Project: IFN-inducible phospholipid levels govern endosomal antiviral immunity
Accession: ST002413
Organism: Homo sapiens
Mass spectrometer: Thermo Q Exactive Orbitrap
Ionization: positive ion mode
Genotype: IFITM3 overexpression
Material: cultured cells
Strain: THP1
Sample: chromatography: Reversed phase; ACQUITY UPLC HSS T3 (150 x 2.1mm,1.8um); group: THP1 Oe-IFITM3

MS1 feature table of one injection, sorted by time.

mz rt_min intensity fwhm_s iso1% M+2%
416.373 8.33 1.4e4 9 - -
494.361 8.35 5.9e4 6 - -
413.266 8.38 3.1e5 4 26 -
149.023 8.38 2.8e5 4 9 -
478.389 8.38 1.9e5 4 32 -
209.081 8.38 1.5e5 4 12 -
279.159 8.38 1.5e5 8 17 -
492.405 8.38 1.2e5 4 35 -
191.070 8.38 8.4e4 4 - -
1153.721 8.38 8.3e4 4 68 26
167.034 8.38 5.3e4 4 - -
1175.703 8.38 2.8e4 4 64 -
464.373 8.38 2.1e4 4 - -
280.954 8.38 1.5e4 57 - -
744.517 8.38 1.4e4 4 - -
874.544 8.39 1.2e5 5 50 -
597.488 8.39 7.2e4 5 40 -
879.500 8.39 5.5e4 5 - -
429.240 8.39 4.3e4 4 - -
441.355 8.39 4.2e4 4 - -
857.517 8.39 3.2e4 4 - -
419.373 8.39 2.5e4 4 - -
850.545 8.39 2.3e4 9 55 -
305.303 8.39 1.9e4 70 - -
573.488 8.41 2.6e4 10 36 -
596.510 8.42 6.8e4 5 - -
796.548 8.42 2.7e4 20 43 -
760.584 8.42 1.8e4 5 - -
828.540 8.42 1.5e4 9 - -
311.258 8.42 1.4e4 11 - -
264.273 8.44 1.3e5 138 8 -
236.236 8.44 3.6e4 109 - -
155.148 8.44 3.5e4 25 - -
235.226 8.44 3.0e4 149 - -
838.559 8.44 1.7e4 5 - -
393.298 8.45 1.6e5 5 23 -
900.560 8.45 1.0e5 7 48 -
623.504 8.45 5.3e4 7 37 -
429.369 8.45 4.7e4 4 - -
388.342 8.45 4.5e4 5 - -
259.191 8.45 3.5e4 5 - -
458.420 8.45 2.9e4 5 - -
256.227 8.45 1.8e4 4 - -
301.237 8.45 1.6e4 5 - -
612.984 8.45 1.3e4 86 - -
441.334 8.47 4.3e4 4 - -
472.411 8.47 3.1e4 4 - -
772.548 8.47 2.8e4 16 57 -
927.497 8.47 1.8e4 7 - -
384.334 8.47 1.3e4 48 - -
905.515 8.48 4.0e4 9 58 -
698.512 8.48 2.6e4 5 - -
155.148 8.50 3.5e4 19 - -
141.133 8.50 2.8e4 34 - -
132.134 8.50 2.0e4 16 - -
744.517 8.51 1.7e4 5 - -
722.533 8.51 1.6e4 4 - -
552.483 8.53 4.0e4 4 31 -
363.289 8.53 1.4e4 4 - -
549.488 8.53 1.9e5 9 37 5
826.544 8.53 1.5e5 5 48 17
831.499 8.53 1.0e5 5 44 -
809.517 8.53 8.6e4 5 50 19
853.481 8.53 3.5e4 5 - -
816.575 8.53 2.8e4 6 - -
337.274 8.53 2.1e4 9 - -
754.501 8.53 1.8e4 4 - -
158.012 8.53 1.5e4 55 - -
720.496 8.56 3.5e4 4 - -
650.475 8.56 2.2e4 5 - -
177.080 8.56 2.1e4 60 - -
758.497 8.56 2.0e4 15 - -
435.345 8.56 1.8e4 16 - -
728.522 8.56 1.8e4 5 - -
413.363 8.56 1.7e4 16 - -
249.267 8.56 1.5e4 14 - -
281.952 8.56 2.3e4 60 - -
770.532 8.56 1.6e4 7 - -
748.549 8.59 1.6e4 23 - -
241.036 8.60 3.1e4 49 - -
775.568 8.60 2.7e4 10 - -
790.559 8.60 2.5e4 14 - -
888.559 8.60 2.1e4 4 - -
200.034 8.62 2.8e4 132 - -
843.539 8.62 2.7e4 4 - -
141.133 8.62 2.4e4 13 - -
134.145 8.62 1.6e4 196 - -
738.530 8.62 4.3e4 5 43 -
508.458 8.62 3.4e4 4 - -
743.483 8.62 2.3e4 4 - -
721.500 8.62 1.9e4 7 - -
583.509 8.62 1.7e4 4 - -
873.483 8.62 1.5e4 6 - -
852.560 8.65 2.8e5 9 48 14
575.504 8.65 2.7e5 11 41 10
876.560 8.65 2.7e5 5 49 -
599.504 8.65 1.9e5 5 40 -
857.515 8.65 1.5e5 9 49 -
881.515 8.65 1.4e5 5 46 -
835.533 8.65 1.1e5 9 51 15
859.532 8.65 9.1e4 7 47 -
401.342 8.65 5.3e4 5 36 -
879.497 8.65 5.2e4 9 51 -
903.498 8.65 4.3e4 5 50 -
451.340 8.65 3.7e4 7 - -
712.491 8.65 1.5e4 5 - -
714.507 8.65 4.3e4 5 - -
830.555 8.65 1.6e4 7 - -
934.640 8.68 2.6e4 4 - -
411.347 8.68 1.9e4 6 - -
221.218 8.68 1.4e4 12 - -
803.598 8.68 1.4e4 6 - -
776.580 8.68 1.5e5 4 48 16
798.563 8.68 7.3e4 11 46 -
716.522 8.68 1.5e4 7 - -
367.318 8.71 2.1e5 5 22 -
734.497 8.71 1.6e5 14 41 -
197.198 8.71 2.7e4 7 - -
722.534 8.71 1.8e4 4 - -
688.492 8.71 1.6e4 14 - -
820.546 8.71 1.5e4 9 - -
313.274 8.71 4.9e4 8 - -
756.478 8.71 3.7e4 13 51 -
749.530 8.71 3.4e4 7 41 -
748.524 8.71 3.0e4 7 - -
771.513 8.71 2.3e4 4 55 -
201.976 8.71 1.8e4 53 - -
774.565 8.74 6.0e4 7 - -
235.233 8.74 4.2e4 12 - -
464.431 8.74 2.5e4 5 - -
823.532 8.74 2.0e4 6 - -
734.566 8.74 1.5e4 5 - -
747.513 8.74 1.4e4 9 - -
764.546 8.74 5.6e4 8 47 -
563.503 8.74 5.1e4 9 34 -
928.591 8.74 5.0e4 7 49 -
840.559 8.74 3.7e4 5 53 -
769.498 8.74 3.0e4 7 42 -
772.548 8.74 2.8e4 10 - -
845.515 8.74 2.8e4 4 - -
203.088 8.74 2.6e4 90 - -
127.128 8.74 1.9e4 9 - -
783.571 8.74 1.6e4 4 - -
169.164 8.74 1.4e4 14 - -
720.495 8.77 6.1e4 7 44 -
724.525 8.77 2.2e4 5 - -
883.530 8.77 1.8e5 14 50 -
312.326 8.77 7.6e4 5 - -
905.514 8.77 5.3e4 14 46 -
219.127 8.77 3.5e4 115 - -
1181.753 8.77 3.4e4 4 - -
651.534 8.77 2.3e4 7 - -
734.532 8.77 2.0e4 3 - -
819.511 8.77 1.8e4 5 - -
339.289 8.79 1.8e5 7 22 -
792.574 8.79 1.0e5 7 44 17
862.551 8.79 6.2e4 9 - -
797.529 8.79 6.0e4 7 50 -
869.553 8.79 4.1e4 4 65 -
775.545 8.79 3.5e4 5 - -
661.528 8.79 3.3e4 3 - -
609.524 8.79 2.6e4 4 - -
739.509 8.79 1.8e4 14 - -
197.022 8.79 1.6e4 51 - -
155.100 8.79 1.3e4 28 - -
321.315 8.80 2.1e5 5 26 -
929.512 8.80 1.8e5 5 57 -
396.395 8.80 1.3e5 6 23 -
136.710 8.80 8.6e4 5 - -
589.519 8.80 6.7e4 9 46 -
866.575 8.80 6.6e4 7 60 -
923.500 8.80 6.6e4 5 56 21
376.297 8.80 6.0e4 5 - -
714.506 8.80 5.3e4 7 38 -
790.560 8.80 4.4e4 7 62 -
942.468 8.80 3.9e4 5 72 -
756.516 8.80 3.8e4 9 - -
436.310 8.80 3.3e4 5 - -
455.280 8.80 3.2e4 5 - -
849.548 8.80 3.0e4 7 - -
868.609 8.80 2.7e4 4 - -
454.282 8.80 2.7e4 3 - -
1014.490 8.80 2.6e4 6 - -
226.217 8.80 2.4e4 43 - -
941.468 8.80 2.4e4 7 - -
225.209 8.80 2.0e4 358 - -
945.487 8.80 2.0e4 5 - -
254.248 8.80 2.0e4 3 - -
241.123 8.80 1.4e4 39 - -
760.513 8.82 1.8e5 14 48 -
800.579 8.82 8.1e4 7 - -
708.553 8.82 6.9e4 5 39 -
730.537 8.82 4.2e4 5 39 -
871.529 8.82 3.5e4 7 60 -
719.570 8.82 2.5e4 5 - -
127.128 8.82 2.0e4 48 - -
240.232 8.82 1.8e4 23 - -
746.508 8.82 1.8e4 5 - -
171.177 8.82 1.4e4 70 - -
419.315 8.83 2.6e5 15 25 -
890.575 8.83 8.1e4 5 44 -
200.096 8.83 6.1e4 409 - -
441.298 8.83 5.6e4 9 - -
676.491 8.83 4.7e4 13 38 -
613.519 8.83 4.3e4 5 56 -
895.530 8.83 3.6e4 4 - -
217.111 8.83 3.3e4 95 - -
219.065 8.83 3.3e4 83 - -
506.421 8.83 3.0e4 17 - -
141.133 8.83 2.8e4 21 - -
198.080 8.83 2.8e4 89 - -
873.551 8.83 2.7e4 5 - -
450.937 8.83 1.9e4 14 - -
434.963 8.83 1.8e4 55 - -
899.498 8.83 1.7e4 11 - -
782.496 8.85 4.1e4 13 55 -
239.225 8.85 2.3e4 72 - -
220.094 8.85 1.4e4 51 - -
845.553 8.86 1.3e5 5 42 -
585.524 8.86 6.9e4 5 - -
551.503 8.86 6.7e4 10 48 -
867.535 8.86 6.5e4 5 - -
219.005 8.86 4.8e4 88 - -
828.559 8.86 4.1e4 5 - -
833.514 8.86 3.9e4 5 57 -
846.621 8.88 4.4e4 4 59 -
363.289 8.88 3.3e4 4 - -
916.590 8.88 2.2e4 7 - -
379.299 8.88 2.0e4 4 - -
175.064 8.88 1.9e4 77 - -
871.569 8.89 1.7e5 5 48 -
611.540 8.89 1.1e5 5 44 -
893.551 8.89 8.4e4 5 56 -
888.600 8.89 6.6e4 4 - -
369.336 8.89 5.5e4 9 - -
477.369 8.89 4.8e4 15 - -
696.496 8.89 4.4e4 3 - -
821.553 8.89 3.1e4 7 - -
762.510 8.89 2.6e4 13 - -
851.576 8.89 2.5e4 4 - -
761.587 8.89 2.0e4 9 - -
756.552 8.89 1.6e4 13 - -
202.974 8.89 1.5e4 9 - -
748.510 8.91 4.2e4 10 - -
592.470 8.91 1.9e4 3 - -
881.512 8.92 2.0e5 5 46 -
758.532 8.92 3.0e4 24 - -
966.491 8.92 2.8e4 4 - -
566.454 8.92 2.3e4 6 - -
762.599 8.92 2.1e4 3 - -
223.006 8.92 1.4e4 31 - -
770.494 8.92 1.4e4 5 - -
712.490 8.92 1.3e4 12 - -
875.499 8.94 8.5e4 5 50 -
894.467 8.94 5.2e4 5 62 -
748.551 8.94 2.8e4 4 - -
893.469 8.94 2.7e4 3 - -
158.012 8.94 1.5e4 5 - -
577.471 8.94 1.5e4 5 - -
365.106 8.94 1.4e4 59 - -
302.196 8.94 1.4e4 10 - -
228.022 8.94 1.4e4 16 - -
928.590 8.95 1.9e5 5 61 -
752.521 8.95 1.2e5 7 55 -
651.534 8.95 9.9e4 5 50 -
933.544 8.95 7.0e4 5 60 -
776.579 8.95 3.3e4 10 - -
852.611 8.95 3.1e4 17 54 -
718.534 8.95 3.0e4 8 - -
750.565 8.97 5.4e4 4 - -
808.510 8.97 4.2e4 26 51 -
522.392 8.97 4.0e4 3 - -
548.407 8.97 3.8e4 5 - -
726.541 8.97 3.2e4 4 - -
251.260 8.97 2.8e4 138 - -
822.560 8.97 2.7e4 14 - -
733.557 8.97 2.2e4 7 - -
485.359 8.97 2.0e4 13 - -
157.134 8.97 1.9e4 147 - -
278.288 8.97 1.6e4 14 - -
136.112 8.97 1.6e4 164 - -
549.488 8.97 1.5e4 6 - -
160.097 8.97 1.5e4 41 - -
152.144 8.97 1.4e4 49 - -
279.232 8.97 1.4e4 10 - -
237.137 8.97 1.4e4 22 - -
786.528 8.97 2.3e5 21 - -
728.522 8.97 2.2e5 10 44 -
907.528 8.97 1.6e5 5 48 -
427.378 8.97 7.9e4 5 - -
901.516 8.97 7.6e4 7 53 -
449.360 8.97 6.9e4 5 - -
920.483 8.97 4.8e4 8 64 -
812.616 8.97 4.0e4 5 42 -
565.519 8.97 3.0e4 4 - -
687.543 8.97 3.0e4 16 - -
919.483 8.97 2.7e4 5 - -
964.684 8.97 2.2e4 5 - -
141.091 8.97 1.6e4 9 - -
807.586 9.00 2.6e5 4 56 19
793.496 9.00 1.2e5 5 44 -
784.584 9.00 1.2e5 10 52 -
787.485 9.00 6.7e4 3 - -
769.559 9.00 6.6e4 7 - -
865.636 9.00 6.2e4 4 56 -
806.451 9.00 3.5e4 3 - -
469.425 9.00 2.1e4 9 - -
220.034 9.00 2.1e4 44 - -
788.615 9.00 2.1e4 15 - -
770.532 9.00 2.0e4 23 - -
785.551 9.00 1.9e4 3 - -
210.135 9.00 1.6e4 21 - -
424.363 9.00 1.6e4 7 - -
708.553 9.00 9.0e4 5 39 -
764.522 9.00 7.2e4 5 54 -
488.394 9.00 5.5e4 5 - -
235.233 9.00 5.3e4 34 - -
132.144 9.00 4.2e4 182 - -
249.248 9.00 4.0e4 56 - -
834.594 9.00 3.2e4 5 - -
720.517 9.00 2.4e4 14 - -
664.491 9.00 2.3e4 21 - -
260.928 9.00 2.2e4 38 - -
172.153 9.00 1.6e4 200 - -
931.530 9.02 1.8e5 6 53 -
778.537 9.02 1.4e5 12 50 -
787.531 9.02 1.1e5 21 - -
944.483 9.02 9.6e4 5 59 -
760.584 9.02 7.1e4 6 48 -
810.599 9.02 6.5e4 8 36 -
826.595 9.02 5.5e4 12 55 -
988.684 9.02 3.2e4 4 - -
782.532 9.02 3.0e4 18 - -
790.535 9.02 2.7e4 7 - -
235.228 9.02 2.6e4 57 - -
746.508 9.02 2.5e4 3 - -
836.595 9.02 2.3e4 5 - -
628.959 9.02 1.8e4 21 - -
786.568 9.02 1.6e4 5 - -
292.876 9.02 1.5e4 7 - -
722.510 9.03 1.7e5 6 43 22
925.515 9.03 1.2e5 6 54 21
1267.834 9.03 1.0e5 3 82 -
341.305 9.03 8.7e4 7 - -
702.507 9.03 7.3e4 15 49 -
690.506 9.03 6.9e4 17 35 -
1226.806 9.03 6.1e4 3 - -
758.569 9.03 5.9e4 6 39 -
802.594 9.03 5.4e4 8 39 -
801.584 9.03 4.7e4 7 - -
943.483 9.03 4.5e4 5 - -
796.547 9.03 2.4e4 14 - -
127.118 9.03 1.7e4 103 - -
828.554 9.03 1.7e4 5 - -
824.544 9.03 1.6e4 5 - -
736.559 9.05 2.7e5 5 45 -
935.561 9.05 2.7e5 5 58 18
913.579 9.05 2.4e5 5 57 17
697.525 9.05 1.2e5 5 38 -
792.576 9.05 1.0e5 7 58 21
957.542 9.05 4.5e4 4 - -
141.143 9.05 4.3e4 63 - -
951.531 9.05 2.6e4 4 - -
804.609 9.05 2.4e4 5 - -
710.475 9.05 2.1e4 4 - -
241.216 9.05 1.8e4 384 - -
142.145 9.05 1.7e4 53 - -
700.488 9.06 1.9e5 5 46 -
797.525 9.06 3.2e4 5 - -
520.436 9.06 2.5e4 22 - -
716.462 9.08 1.7e4 5 - -
369.429 9.08 1.7e4 88 - -
836.543 9.09 2.7e5 13 - -
784.510 9.09 2.3e5 13 44 -
892.590 9.09 1.7e5 6 54 -
740.522 9.09 1.7e5 12 42 -
433.331 9.09 1.4e5 12 29 -
615.535 9.09 1.3e5 5 46 -
875.561 9.09 6.3e4 5 - -
897.545 9.09 6.2e4 3 50 -
842.578 9.09 5.2e4 3 - -
858.525 9.09 5.1e4 11 - -
801.551 9.09 5.1e4 3 - -
491.384 9.09 2.8e4 12 - -
369.351 9.09 2.2e4 4 - -
455.313 9.09 1.9e4 4 - -
158.012 9.09 1.7e4 34 - -
868.590 9.11 1.8e5 5 49 16
738.565 9.11 1.1e5 5 36 -
851.563 9.11 9.2e4 5 53 -
873.545 9.11 8.8e4 5 49 -
805.595 9.11 5.7e4 5 - -
827.572 9.11 4.8e4 3 - -
847.568 9.11 4.6e4 12 65 -
787.606 9.11 3.3e4 5 - -
127.127 9.11 3.3e4 21 - -
587.539 9.11 2.7e4 10 - -
918.605 9.11 2.6e4 10 - -
800.480 9.11 1.9e4 9 - -
160.097 9.11 1.5e4 10 - -
